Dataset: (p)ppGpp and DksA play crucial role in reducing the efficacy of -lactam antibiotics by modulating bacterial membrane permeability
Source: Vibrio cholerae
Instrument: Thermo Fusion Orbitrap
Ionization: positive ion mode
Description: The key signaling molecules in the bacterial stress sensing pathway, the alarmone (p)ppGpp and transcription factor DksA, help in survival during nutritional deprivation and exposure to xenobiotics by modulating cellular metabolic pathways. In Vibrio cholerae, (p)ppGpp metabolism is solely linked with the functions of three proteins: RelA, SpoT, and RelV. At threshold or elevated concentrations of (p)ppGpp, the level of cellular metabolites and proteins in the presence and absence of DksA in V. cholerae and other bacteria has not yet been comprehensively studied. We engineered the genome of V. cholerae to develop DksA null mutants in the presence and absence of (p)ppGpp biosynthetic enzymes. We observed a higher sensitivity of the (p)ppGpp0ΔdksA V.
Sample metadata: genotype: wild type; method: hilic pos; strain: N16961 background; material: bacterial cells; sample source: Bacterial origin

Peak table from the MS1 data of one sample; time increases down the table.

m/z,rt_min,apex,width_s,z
670.7187,7.12,8.2e4,7,-
79.9899,7.12,8.2e4,10,-
634.7422,7.12,7.8e4,7,-
350.7826,7.12,7.4e4,9,-
432.8510,7.12,7.4e4,7,-
336.8716,7.12,7.3e4,7,-
294.8799,7.12,7.1e4,7,-
670.7377,7.12,6.8e4,7,-
302.9047,7.12,6.6e4,12,-
336.8527,7.12,6.6e4,9,-
512.8744,7.12,6.5e4,7,-
376.8256,7.12,6.4e4,7,-
608.7184,7.12,6.3e4,7,-
446.7618,7.12,6.3e4,9,-
672.6981,7.12,6.2e4,7,-
278.8661,7.12,6.0e4,7,-
572.7420,7.12,5.9e4,7,-
322.8748,7.12,5.8e4,7,-
534.7862,7.12,5.7e4,7,-
454.8325,7.12,5.4e4,9,-
194.9047,7.12,5.2e4,7,-
510.7417,7.12,4.9e4,7,-
360.8123,7.12,4.7e4,10,-
268.8366,7.12,4.6e4,9,-
770.6753,7.12,4.6e4,9,-
476.7628,7.12,4.6e4,9,-
416.8954,7.12,4.5e4,9,-
434.8298,7.12,4.3e4,7,-
448.7596,7.12,4.2e4,7,-
408.8243,7.12,4.1e4,7,-
483.0759,7.12,4.0e4,10,-
210.8727,7.12,3.9e4,9,-
136.5154,7.12,3.8e4,7,-
572.7608,7.12,3.7e4,7,-
610.6974,7.12,3.7e4,9,-
674.6963,7.12,3.7e4,7,-
137.3672,7.12,3.6e4,7,-
574.7212,7.12,3.5e4,7,-
612.6959,7.12,3.1e4,9,-
636.7406,7.12,3.0e4,7,-
408.8059,7.12,2.9e4,7,-
458.7894,7.12,2.8e4,9,-
338.8510,7.12,2.5e4,7,-
450.7389,7.12,2.4e4,9,-
556.7668,7.12,2.3e4,7,-
203.0811,7.12,2.2e4,10,-
101.0598,7.12,2.2e4,223,-
329.1726,7.12,2.0e4,12,-
304.9028,7.12,1.6e4,9,-
139.9147,7.12,1.4e4,37,-
576.7195,7.12,1.3e4,7,-
152.9351,7.12,1.2e4,7,-
356.8554,7.15,8.0e4,10,-
414.7439,7.15,8.0e4,11,-
168.8622,7.15,5.6e4,12,-
370.7539,7.15,5.4e4,9,-
636.7217,7.15,5.1e4,9,-
294.9294,7.15,3.5e4,12,-
512.7210,7.15,2.8e4,11,-
676.6749,7.15,2.8e4,7,-
438.7883,7.15,2.4e4,9,-
358.8536,7.15,2.1e4,9,-
626.6070,7.15,1.7e4,11,-
317.1150,7.15,1.6e4,19,-
273.1099,7.15,1.4e4,10,-
516.6981,7.15,1.2e4,9,-
314.8448,7.18,6.6e4,10,-
396.7905,7.18,2.5e4,10,-
204.9276,7.21,6.3e4,9,-
292.8764,7.27,9.2e4,5,-
422.8851,7.27,8.3e4,7,-
482.9063,7.27,7.2e4,14,-
356.9135,7.27,6.8e4,16,-
520.9456,7.27,6.3e4,14,-
810.9185,7.30,8.8e4,12,-
602.9227,7.30,8.3e4,12,-
432.9219,7.30,8.3e4,12,-
624.9305,7.30,8.3e4,12,-
542.9274,7.30,8.3e4,14,-
652.9200,7.30,7.7e4,12,-
246.9331,7.30,7.1e4,14,-
627.8925,7.30,6.7e4,10,-
630.9173,7.30,5.8e4,10,-
952.9434,7.30,4.7e4,10,-
684.9259,7.30,4.6e4,10,-
352.9154,7.30,3.8e4,12,-
567.9488,7.33,9.4e4,7,-
794.9233,7.33,8.4e4,10,-
861.9213,7.33,7.7e4,7,-
502.9711,7.33,7.6e4,10,-
410.9571,7.33,7.4e4,10,-
742.9673,7.33,7.1e4,10,-
719.9290,7.33,6.9e4,9,-
130.9578,7.33,6.8e4,14,-
162.9509,7.33,6.1e4,14,-
187.0264,7.33,6.1e4,12,-
686.4360,7.33,5.8e4,9,-
850.4425,7.33,5.4e4,7,-
105.0027,7.33,4.6e4,14,-
185.1149,7.33,4.5e4,14,-
106.9717,7.33,3.2e4,16,-
520.4822,7.35,9.4e4,7,-
270.9776,7.35,9.3e4,14,-
404.9731,7.35,9.2e4,10,-
830.9520,7.35,9.1e4,7,-
543.9417,7.35,9.1e4,9,-
625.9446,7.35,9.1e4,9,-
789.9515,7.35,9.0e4,7,-
532.4628,7.35,8.8e4,9,2
502.9403,7.35,8.1e4,9,-
486.9766,7.35,7.9e4,9,-
467.1022,7.35,7.6e4,10,-
931.9440,7.35,7.2e4,7,-
492.9601,7.35,7.2e4,9,-
328.9542,7.35,7.2e4,10,-
568.9795,7.35,7.1e4,7,-
492.9426,7.35,6.8e4,12,-
902.9226,7.35,6.3e4,7,-
82.9450,7.35,6.1e4,16,-
510.9378,7.35,6.0e4,9,-
598.9902,7.35,5.9e4,10,-
871.9536,7.35,5.8e4,7,-
809.4413,7.35,5.7e4,7,-
482.9427,7.35,5.6e4,10,-
876.9267,7.35,4.6e4,7,-
604.4332,7.35,4.6e4,9,-
650.9825,7.35,4.3e4,7,-
555.0001,7.35,4.2e4,10,-
328.9362,7.35,3.5e4,12,-
516.9666,7.38,9.5e4,12,-
598.9691,7.38,8.0e4,9,-
599.9383,7.38,7.6e4,10,-
693.9213,7.38,7.6e4,9,-
637.9706,7.38,7.5e4,7,-
768.4391,7.38,7.3e4,9,-
517.9350,7.38,6.8e4,10,-
187.6764,7.38,6.6e4,9,-
712.9204,7.38,6.3e4,10,-
727.4382,7.38,6.2e4,9,2
563.4317,7.38,6.1e4,9,2
186.3182,7.38,6.0e4,9,-
322.9704,7.38,5.7e4,9,-
268.9554,7.38,4.9e4,9,-
308.9910,7.38,3.9e4,10,-
273.1673,7.38,3.7e4,19,-
236.9335,7.38,3.5e4,14,-
203.0855,7.38,3.1e4,16,-
203.9727,7.41,9.0e4,18,-
586.8914,7.41,8.8e4,12,-
570.9172,7.41,7.6e4,12,-
187.1458,7.41,5.5e4,12,-
742.9096,7.41,4.4e4,10,-
720.9290,7.41,3.7e4,12,-
332.8949,7.44,8.9e4,7,-
460.9242,7.44,8.4e4,14,-
324.9076,7.44,7.2e4,5,-
244.9599,7.44,4.4e4,7,-
334.8741,7.47,6.6e4,5,-
153.0635,7.47,4.5e4,7,-
284.8634,7.47,3.5e4,5,-
218.9174,7.47,3.5e4,9,-
332.8691,7.47,3.0e4,5,-
282.8970,7.47,2.9e4,11,-
310.8476,7.47,2.9e4,7,-
220.9414,7.47,2.8e4,9,-
312.8922,7.47,2.4e4,5,-
454.8332,7.47,2.2e4,7,-
308.8504,7.50,7.1e4,7,-
266.8657,7.50,7.1e4,9,-
242.8786,7.50,7.0e4,9,-
202.8860,7.50,3.1e4,11,-
306.8582,7.50,2.5e4,11,-
350.8480,7.50,2.4e4,7,-
348.8688,7.50,2.0e4,9,-
302.8344,7.50,1.6e4,11,-
366.8089,7.50,1.6e4,7,-
242.9046,7.50,1.2e4,16,-
368.8061,7.50,1.1e4,7,-
408.8067,7.50,1.0e4,9,-
344.2657,7.50,9.3e3,41,-
200.8939,7.53,6.4e4,20,-
324.8244,7.53,4.7e4,12,-
316.8112,7.53,2.8e4,12,-
260.8447,7.53,2.6e4,11,-
300.8372,7.53,2.5e4,9,-
326.8217,7.53,2.1e4,11,-
194.8730,7.53,1.6e4,14,-
262.8418,7.53,1.6e4,11,-
364.8170,7.53,1.5e4,12,-
382.7826,7.53,1.3e4,9,-
364.8428,7.53,1.2e4,9,-
470.8071,7.53,1.2e4,12,-
196.8701,7.53,1.1e4,7,-
430.7887,7.53,1.0e4,9,-
268.8639,7.53,9.9e3,9,-
366.8218,7.53,9.8e3,11,-
202.8920,7.53,8.6e3,27,-
236.8835,7.53,8.5e3,14,-
162.8995,7.56,5.5e4,53,-
180.9040,7.56,4.8e4,34,-
258.8525,7.56,4.6e4,18,-
340.7983,7.56,2.8e4,20,-
300.8631,7.56,2.1e4,16,-
318.8085,7.56,1.7e4,12,-
87.0918,7.56,1.5e4,11,-
260.8498,7.56,1.5e4,18,-
238.8626,7.56,1.3e4,18,-
384.7802,7.56,1.3e4,9,-
342.7958,7.56,1.3e4,25,-
322.8322,7.56,1.3e4,20,-
334.7773,7.56,1.2e4,23,-
340.8557,7.56,1.1e4,11,-
358.8217,7.56,1.1e4,9,-
302.8423,7.56,1.0e4,11,-
398.7567,7.56,9.6e3,21,-
402.7986,7.56,7.8e3,12,-
220.8574,7.56,7.4e3,30,-
284.8378,7.56,7.4e3,23,-
388.8040,7.56,6.6e3,9,-
131.1180,7.59,6.1e4,92,-
96.9219,7.59,4.9e4,107,-
138.9384,7.59,3.1e4,55,-
158.9220,7.59,2.9e4,69,-
276.8187,7.59,2.5e4,25,-
98.9189,7.59,2.0e4,52,-
171.0216,7.59,1.5e4,7,-
352.7484,7.59,1.5e4,39,-
297.0582,7.59,1.4e4,190,-
224.9126,7.59,1.2e4,11,-
216.2264,7.59,1.1e4,160,-
336.7745,7.59,1.1e4,20,-
122.9246,7.59,1.1e4,50,-
112.9798,7.59,1.0e4,9,-
129.1387,7.59,1.0e4,151,-
108.0557,7.59,1.0e4,114,-
278.9555,7.59,9.9e3,83,-
115.0503,7.59,9.7e3,252,-
270.8027,7.59,8.8e3,20,-
90.1108,7.59,7.5e3,99,-
318.8346,7.59,6.6e3,23,-
410.7072,7.59,6.5e3,12,-
337.3143,7.59,6.3e3,48,-
393.2861,7.62,6.6e4,311,-
289.1412,7.62,1.0e4,131,-
212.8440,7.62,9.5e3,36,-
380.7908,7.62,8.0e3,9,-
416.7283,7.62,7.8e3,41,-
282.8396,7.65,3.4e4,27,-
218.8600,7.65,2.6e4,32,-
278.8159,7.65,1.7e4,23,-
348.0704,7.65,1.7e4,67,-
350.7512,7.65,1.5e4,30,-
234.8913,7.65,1.4e4,30,-
148.0605,7.65,1.3e4,83,-
314.7924,7.65,6.5e3,18,-
354.7459,7.65,6.4e3,25,-
127.1231,7.68,4.4e4,48,-
111.0554,7.68,2.3e4,121,-
332.7851,7.68,1.8e4,30,-
336.2130,7.68,1.7e4,7,-
210.8469,7.68,1.4e4,32,-
334.7824,7.68,1.4e4,34,-
276.8239,7.68,1.4e4,36,-
374.7955,7.68,9.2e3,20,-
252.8574,7.68,8.7e3,28,-
390.7695,7.68,8.3e3,41,-
298.8711,7.68,8.3e3,32,-
128.0819,7.68,6.7e3,23,-
191.1040,7.68,6.2e3,14,-
215.2230,7.71,8.5e4,242,-
274.8265,7.71,3.3e4,39,-
216.8678,7.71,3.2e4,137,-
358.9800,7.71,2.2e4,217,-
294.7899,7.71,1.9e4,57,-
254.8365,7.71,1.7e4,46,-
366.7249,7.71,1.6e4,73,-
414.7307,7.71,1.3e4,18,-
318.8162,7.71,1.0e4,36,-
227.2231,7.71,9.5e3,99,-
235.1904,7.71,8.6e3,382,-
110.0714,7.71,7.6e3,135,-
450.7076,7.71,7.5e3,25,-
344.8400,7.71,7.3e3,23,-
512.7078,7.71,7.3e3,16,-
334.3034,7.71,6.3e3,18,-
247.1653,7.71,6.3e3,37,-
382.7960,7.71,6.2e3,28,-
376.7749,7.71,6.1e3,14,-
292.7926,7.74,2.8e4,55,-
298.8136,7.74,2.2e4,94,-
316.8370,7.74,1.4e4,41,-
399.1447,7.74,1.0e4,18,-
392.7489,7.74,9.7e3,34,-
116.0529,7.74,9.1e3,318,-
268.8055,7.74,8.9e3,32,-
72.0445,7.74,8.0e3,156,-
426.6809,7.74,7.9e3,34,-
312.7952,7.74,7.4e3,27,-
236.8886,7.74,6.4e3,20,-
564.7556,7.74,6.0e3,23,-
356.7721,7.77,1.9e4,43,-
328.7691,7.77,1.2e4,53,-
358.7698,7.77,1.1e4,37,-
230.8101,7.77,7.9e3,48,-
394.7463,7.77,7.6e3,43,-
256.8338,7.77,7.6e3,28,-
468.6789,7.77,6.9e3,69,-
350.7566,7.80,1.3e4,57,-
141.1387,7.80,1.2e4,16,-
404.6990,7.80,9.0e3,78,-
537.1659,7.80,6.7e3,46,-
684.2029,7.80,5.9e3,20,-
127.0503,7.80,5.9e3,55,-
330.7664,7.83,1.1e4,50,-
432.7023,7.83,7.4e3,41,-
123.0791,7.83,7.1e3,32,-
418.7726,7.83,7.0e3,44,-
196.8779,7.86,6.1e4,92,-
156.0768,7.86,2.5e4,99,-
112.0507,7.86,1.4e4,743,-
286.7767,7.86,1.4e4,55,-
218.8659,7.86,9.0e3,43,-
380.8166,7.86,6.5e3,25,-
556.7031,7.86,6.4e3,36,-
290.8132,7.86,6.3e3,34,-
331.0450,7.86,6.1e3,23,-
578.6852,7.86,6.0e3,9,-
83.0605,7.89,2.7e4,343,-
284.7795,7.89,1.5e4,53,-
372.7462,7.89,1.3e4,254,-
198.8760,7.89,1.0e4,64,-
388.3423,7.89,7.3e3,25,-
466.6815,7.89,6.8e3,43,-
368.7224,7.92,1.9e4,57,-
348.7591,7.92,1.7e4,57,-
152.8883,7.92,1.5e4,130,-
292.7979,7.92,1.2e4,272,-
213.2074,7.92,1.1e4,315,-
300.8117,7.92,8.7e3,44,-
528.6820,7.92,7.3e3,30,-
188.1281,7.92,7.2e3,89,-
152.0918,7.95,2.2e4,9,-
394.2895,7.95,1.4e4,151,-
272.8079,7.95,9.9e3,87,-
392.7670,7.95,8.1e3,53,-
290.8004,7.98,2.6e4,345,-
250.8653,7.98,1.5e4,730,-
137.0652,7.98,9.9e3,75,-
137.0459,7.98,8.5e3,229,-
288.7739,7.98,8.0e3,46,-
372.3191,7.98,6.1e3,71,-
314.8449,7.98,5.9e3,30,-
174.8960,8.00,5.3e4,229,-
234.8339,8.00,2.6e4,242,-
126.0550,8.00,6.4e3,11,-
227.1754,8.00,6.3e3,43,-
128.1071,8.00,6.2e3,12,-
90.0551,8.03,1.5e4,732,-
184.1445,8.03,1.2e4,412,-
410.7203,8.03,1.0e4,236,-
376.2596,8.03,1.0e4,196,-
492.7053,8.03,6.3e3,18,-
124.0587,8.03,5.9e3,44,-
308.7665,8.06,2.8e4,411,-
270.8105,8.06,2.1e4,101,-
133.1336,8.06,1.9e4,27,-
148.6567,8.06,1.6e4,55,-
360.7094,8.06,1.0e4,105,-
484.2542,8.06,8.0e3,89,-
530.6792,8.06,7.0e3,43,-
307.1905,8.06,6.4e3,57,-
378.6751,8.09,1.0e4,302,-
428.0369,8.09,8.8e3,98,-
222.1125,8.09,8.6e3,576,-
434.7466,8.09,8.6e3,226,-
370.7199,8.09,8.5e3,57,-
101.0962,8.09,8.0e3,478,-
520.6294,8.09,6.8e3,34,-
308.7845,8.12,8.6e3,110,-
334.7902,8.15,1.2e4,162,-
236.8315,8.15,9.2e3,274,-
358.7121,8.15,7.5e3,78,-
290.2771,8.15,7.2e3,23,-
402.7019,8.15,6.3e3,41,-
444.6524,8.18,7.7e3,32,-
228.8179,8.21,2.0e4,389,-
406.7436,8.21,9.8e3,224,-
310.8289,8.21,6.2e3,51,-
253.9793,8.21,5.9e3,25,-
442.6549,8.24,9.6e3,208,-
418.6757,8.24,6.4e3,28,-
344.7431,8.27,1.5e4,105,-
408.7228,8.27,9.9e3,60,-
508.6791,8.27,7.3e3,36,-
323.2986,8.27,7.2e3,53,-
584.6090,8.27,6.7e3,11,-
568.6352,8.27,6.4e3,32,-
226.8208,8.30,2.8e4,389,-
346.7404,8.30,1.3e4,107,-
610.1844,8.30,1.2e4,291,1
